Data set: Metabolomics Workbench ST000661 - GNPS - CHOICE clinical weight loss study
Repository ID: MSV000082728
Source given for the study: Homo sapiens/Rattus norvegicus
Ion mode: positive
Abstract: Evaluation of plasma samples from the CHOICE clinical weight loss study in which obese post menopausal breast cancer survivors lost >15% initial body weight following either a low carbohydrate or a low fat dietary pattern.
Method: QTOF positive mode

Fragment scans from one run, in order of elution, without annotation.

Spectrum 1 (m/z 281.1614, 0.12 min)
59.070 [4]
84.083 [45]
85.041 [42]
98.977 [38]
100.957 [9]
100.974 [23]
112.925 [25]
116.968 [3]
127.088 [79]
137.038 [3]
138.028 [14]
139.051 [3]
149.022 [45]
150.028 [14]
151.027 [57]
154.098 [7]
155.043 [7]
155.083 [15]
180.067 [8]
194.094 [4]
194.921 [29]
195.034 [4]
197.101 [61]
198.119 [8]
198.127 [16]
198.907 [4]
202.049 [17]
203.052 [21]
207.093 [8]
222.010 [4]
222.103 [100]
239.111 [36]
239.147 [68]
253.057 [19]
281.158 [98]

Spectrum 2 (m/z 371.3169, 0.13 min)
101.061 [3]
116.969 [55]
118.980 [3]
129.055 [7]
134.980 [5]
159.016 [3]
184.856 [9]
195.035 [100]
232.984 [4]
241.187 [5]
268.950 [14]
288.154 [4]
293.006 [6]
310.996 [10]
329.006 [34]
353.043 [18]
355.075 [3]
371.321 [6]

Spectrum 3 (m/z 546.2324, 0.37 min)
104.992 [8]
135.003 [77]
136.005 [9]
186.995 [16]
217.002 [10]
238.992 [8]
267.094 [4]
267.109 [4]
268.993 [11]
269.994 [8]
299.010 [91]
299.032 [4]
299.099 [24]
300.013 [100]
304.973 [4]
320.936 [6]
321.992 [4]
351.006 [5]
382.015 [6]
382.108 [24]
404.015 [5]
434.009 [10]
463.008 [9]
464.015 [68]
464.140 [4]
486.039 [11]
529.203 [68]
546.227 [4]
546.237 [8]

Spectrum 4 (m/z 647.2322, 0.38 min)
205.094 [13]
220.942 [16]
260.930 [31]
299.136 [28]
300.005 [12]
300.948 [8]
302.941 [14]
315.092 [11]
315.135 [24]
343.093 [10]
378.957 [8]
385.054 [8]
400.897 [8]
401.039 [37]
401.082 [13]
401.163 [9]
424.145 [7]
425.085 [15]
443.051 [8]
466.946 [21]
467.065 [8]
482.887 [14]
482.915 [15]
482.989 [14]
505.204 [8]
506.932 [8]
515.003 [8]
542.957 [8]
564.877 [9]
564.963 [29]
565.124 [11]
586.986 [9]
603.198 [13]
629.221 [46]
629.250 [18]
647.229 [100]

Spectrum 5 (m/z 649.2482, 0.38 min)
135.005 [6]
150.979 [5]
239.002 [7]
262.923 [11]
262.977 [8]
299.009 [6]
299.139 [33]
301.129 [13]
319.131 [6]
320.941 [18]
321.002 [31]
344.982 [13]
345.002 [8]
402.951 [14]
403.002 [20]
403.022 [13]
426.976 [6]
429.158 [4]
484.944 [17]
484.970 [26]
484.998 [6]
485.031 [10]
485.069 [6]
499.032 [5]
509.009 [11]
513.216 [6]
529.052 [6]
551.113 [8]
566.907 [5]
566.943 [5]
567.018 [34]
567.057 [5]
567.098 [8]
588.924 [10]
631.253 [5]
649.250 [100]

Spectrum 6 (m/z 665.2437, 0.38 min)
150.981 [7]
186.993 [6]
188.072 [8]
268.999 [11]
299.003 [6]
315.098 [18]
315.133 [27]
321.005 [8]
333.111 [13]
336.917 [11]
337.053 [6]
345.029 [7]
360.960 [9]
403.003 [5]
418.985 [13]
419.019 [9]
443.155 [14]
445.181 [6]
500.926 [10]
500.985 [19]
501.010 [17]
501.059 [5]
511.200 [16]
528.199 [18]
529.213 [37]
530.182 [8]
547.218 [5]
582.979 [11]
587.215 [21]
587.237 [9]
604.962 [9]
605.020 [8]
605.220 [10]
629.217 [18]
647.239 [31]
665.252 [100]

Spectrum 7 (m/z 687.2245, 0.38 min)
202.967 [9]
260.925 [23]
268.996 [14]
276.902 [24]
284.971 [14]
300.945 [8]
320.993 [14]
329.019 [11]
336.963 [16]
343.037 [16]
424.938 [25]
425.110 [10]
440.918 [9]
440.998 [15]
448.988 [8]
464.953 [13]
465.120 [20]
465.155 [15]
483.121 [9]
483.141 [35]
522.893 [9]
522.915 [55]
523.018 [13]
523.079 [28]
545.254 [9]
546.953 [35]
582.980 [9]
588.939 [18]
593.294 [9]
604.906 [12]
604.947 [8]
605.065 [12]
626.981 [12]
627.021 [27]
669.214 [30]
687.218 [100]

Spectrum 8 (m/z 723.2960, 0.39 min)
136.944 [13]
160.900 [14]
166.951 [14]
214.970 [16]
268.999 [44]
313.143 [34]
375.015 [11]
394.904 [22]
394.919 [11]
395.144 [22]
395.158 [16]
433.040 [34]
461.122 [35]
464.939 [24]
477.025 [45]
477.065 [12]
477.148 [100]
515.011 [19]
543.204 [13]
558.929 [13]
558.976 [33]
559.046 [26]
559.106 [46]
559.162 [72]
559.216 [33]
611.109 [20]
625.019 [28]
625.111 [14]
641.061 [28]
641.114 [14]
641.143 [14]
662.992 [14]
663.166 [18]
663.187 [39]
708.089 [15]

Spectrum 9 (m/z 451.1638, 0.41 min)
112.893 [3]
120.970 [4]
122.970 [11]
128.953 [4]
136.940 [16]
144.927 [18]
175.013 [9]
202.972 [9]
204.969 [18]
218.939 [11]
254.975 [5]
270.946 [47]
270.968 [5]
270.984 [4]
284.970 [12]
285.977 [5]
286.927 [18]
286.975 [33]
286.999 [7]
300.936 [5]
300.947 [8]
308.935 [19]
308.962 [4]
331.124 [4]
331.139 [6]
352.951 [27]
368.921 [7]
368.937 [5]
369.051 [8]
377.084 [7]
387.200 [5]
390.944 [10]
395.105 [15]
406.964 [3]
433.159 [20]
451.167 [100]

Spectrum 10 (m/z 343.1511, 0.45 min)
105.031 [6]
197.030 [32]
238.999 [30]
250.964 [27]
261.115 [100]
325.182 [10]

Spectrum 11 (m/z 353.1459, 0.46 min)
59.064 [1]
148.895 [11]
195.041 [10]
232.982 [28]
251.005 [3]
262.096 [6]
270.950 [20]
271.044 [12]
293.004 [39]
353.149 [100]

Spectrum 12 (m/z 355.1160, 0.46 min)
114.057 [7]
132.065 [15]
160.059 [17]
195.036 [55]
201.083 [28]
225.106 [10]
247.094 [52]
294.989 [100]
338.108 [36]

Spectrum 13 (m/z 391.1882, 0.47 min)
116.970 [9]
117.973 [3]
149.023 [7]
177.086 [4]
195.037 [17]
196.040 [10]
197.042 [11]
197.162 [2]
244.057 [1]
269.042 [2]
283.150 [3]
330.962 [7]
331.119 [2]
331.161 [2]
373.058 [4]
374.245 [45]
391.188 [100]

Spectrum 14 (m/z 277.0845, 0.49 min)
115.037 [5]
157.049 [16]
173.119 [4]
193.063 [1]
217.012 [8]
217.074 [3]
277.084 [100]

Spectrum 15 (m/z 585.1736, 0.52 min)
195.032 [8]
297.123 [10]
298.123 [5]
391.072 [8]
423.100 [6]
585.173 [100]

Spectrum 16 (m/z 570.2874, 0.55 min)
116.969 [14]
195.036 [100]
570.286 [62]

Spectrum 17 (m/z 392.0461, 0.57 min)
357.063 [7]
376.262 [100]
376.289 [5]
376.297 [13]

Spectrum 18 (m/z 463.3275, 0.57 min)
88.079 [16]
157.086 [5]
195.038 [10]
269.194 [8]
376.262 [100]
377.259 [10]
399.246 [11]
403.073 [22]
463.333 [86]

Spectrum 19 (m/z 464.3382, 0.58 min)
88.078 [9]
195.036 [12]
269.118 [8]
362.888 [9]
376.261 [76]
377.258 [23]
377.272 [81]
383.970 [42]
401.979 [5]
447.172 [30]
464.334 [100]

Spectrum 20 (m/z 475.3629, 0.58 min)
59.066 [3]
83.086 [3]
100.114 [6]
293.184 [3]
302.188 [5]
355.076 [2]
376.260 [78]
414.212 [4]
415.208 [28]
475.365 [100]

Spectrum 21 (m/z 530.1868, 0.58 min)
162.091 [5]
189.105 [2]
191.084 [2]
242.085 [4]
279.121 [3]
280.093 [3]
295.115 [7]
297.124 [4]
341.115 [53]
341.142 [4]
409.141 [17]
489.088 [7]
512.174 [15]
512.196 [3]
530.191 [100]

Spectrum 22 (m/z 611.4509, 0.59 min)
219.175 [33]
376.258 [61]
611.452 [100]

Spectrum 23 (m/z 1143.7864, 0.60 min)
376.260 [58]
393.286 [100]
751.508 [26]
768.536 [83]
1143.801 [17]

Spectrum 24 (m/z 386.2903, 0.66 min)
85.029 [23]
119.048 [3]
131.088 [20]
135.130 [7]
173.128 [5]
173.142 [6]
277.193 [13]
323.200 [99]
386.289 [100]

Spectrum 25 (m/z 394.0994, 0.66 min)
293.194 [5]
302.186 [4]
303.192 [4]
376.260 [69]
377.264 [100]

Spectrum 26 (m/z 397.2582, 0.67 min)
119.088 [19]
133.102 [6]
139.082 [4]
145.109 [4]
147.110 [8]
149.022 [6]
150.027 [9]
159.117 [14]
161.135 [5]
173.126 [4]
213.169 [3]
249.080 [4]
277.032 [8]
277.114 [4]
279.206 [4]
295.979 [5]
306.191 [4]
315.230 [6]
337.067 [6]
379.272 [24]
380.221 [13]
380.268 [100]

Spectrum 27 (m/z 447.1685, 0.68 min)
59.064 [7]
60.078 [3]
83.052 [5]
161.037 [6]
175.014 [5]
195.036 [7]
253.085 [8]
297.128 [4]
331.135 [6]
332.134 [3]
335.031 [2]
335.050 [17]
387.197 [21]
391.107 [73]
405.963 [4]
447.170 [100]

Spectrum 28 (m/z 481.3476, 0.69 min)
116.968 [5]
195.039 [66]
196.039 [15]
211.021 [3]
247.176 [4]
287.147 [25]
352.045 [8]
376.259 [19]
376.270 [17]
399.246 [10]
399.265 [19]
408.107 [35]
410.307 [8]
421.117 [6]
421.211 [9]
421.308 [6]
427.337 [14]
445.301 [12]
445.335 [3]
462.219 [3]
463.134 [6]
463.198 [6]
463.293 [9]
463.330 [15]
464.173 [43]
464.354 [20]
481.353 [100]

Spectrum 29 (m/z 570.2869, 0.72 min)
116.969 [13]
195.036 [100]
570.286 [84]

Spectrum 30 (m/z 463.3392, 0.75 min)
131.084 [4]
161.135 [1]
164.133 [1]
195.036 [23]
207.033 [1]
227.058 [2]
229.216 [1]
256.921 [1]
269.146 [5]
271.203 [4]
318.200 [3]
321.262 [6]
331.218 [1]
349.238 [3]
351.038 [19]
376.259 [18]
385.300 [3]
407.106 [17]
407.137 [5]
409.301 [13]
417.348 [7]
427.317 [14]
445.325 [32]
463.334 [100]

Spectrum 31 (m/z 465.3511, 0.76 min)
116.967 [4]
165.034 [7]
195.036 [16]
195.054 [4]
298.130 [6]
333.240 [4]
354.192 [18]
361.253 [6]
391.133 [5]
392.102 [5]
392.110 [3]
392.139 [5]
405.241 [10]
405.345 [5]
411.329 [9]
429.341 [12]
447.301 [4]
447.351 [12]
448.173 [18]
448.206 [100]
448.231 [6]

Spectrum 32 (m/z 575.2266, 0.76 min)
446.073 [10]
456.098 [3]
502.138 [69]
558.199 [100]
575.224 [15]

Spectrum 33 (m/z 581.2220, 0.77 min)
116.969 [11]
195.036 [100]
581.221 [48]

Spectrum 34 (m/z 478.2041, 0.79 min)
195.034 [4]
297.130 [3]
394.075 [4]
405.121 [39]
450.198 [23]
460.188 [8]
461.184 [66]
461.223 [15]
478.198 [100]

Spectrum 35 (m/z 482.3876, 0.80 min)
85.105 [4]
133.107 [3]
161.134 [5]
173.142 [5]
175.149 [9]
185.131 [4]
187.143 [4]
210.177 [4]
211.143 [4]
237.182 [6]
245.190 [5]
263.194 [6]
277.219 [3]
279.228 [3]
288.249 [13]
313.123 [7]
315.229 [5]
317.253 [3]
339.244 [12]
340.259 [5]
385.324 [6]
387.325 [27]
388.231 [6]
401.310 [8]
401.339 [25]
405.348 [6]
411.328 [46]
419.351 [16]
429.296 [13]
429.332 [75]
429.353 [21]
447.352 [100]
465.356 [75]
465.386 [7]
482.384 [46]

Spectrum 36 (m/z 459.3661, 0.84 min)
83.092 [9]
195.038 [40]
232.984 [29]
263.237 [23]
281.251 [48]
299.266 [49]
387.203 [37]
388.328 [28]
441.343 [100]
441.363 [20]
459.368 [82]

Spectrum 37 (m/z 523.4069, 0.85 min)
195.037 [4]
260.998 [4]
337.020 [6]
338.031 [3]
393.088 [27]
394.087 [25]
394.116 [4]
449.143 [34]
450.150 [100]
450.180 [13]
451.167 [3]
478.193 [4]
506.205 [7]

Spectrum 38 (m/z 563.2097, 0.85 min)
59.069 [4]
116.966 [7]
134.979 [6]
195.036 [100]
369.035 [10]
371.060 [3]
371.078 [3]
563.210 [26]

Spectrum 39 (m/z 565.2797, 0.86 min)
59.065 [6]
195.037 [27]
268.950 [4]
310.998 [4]
329.010 [13]
371.054 [100]
509.218 [11]
565.280 [57]

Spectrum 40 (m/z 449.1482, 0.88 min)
83.051 [6]
116.969 [4]
163.016 [6]
260.990 [8]
337.022 [59]
337.044 [5]
393.087 [100]
431.020 [4]
449.146 [71]
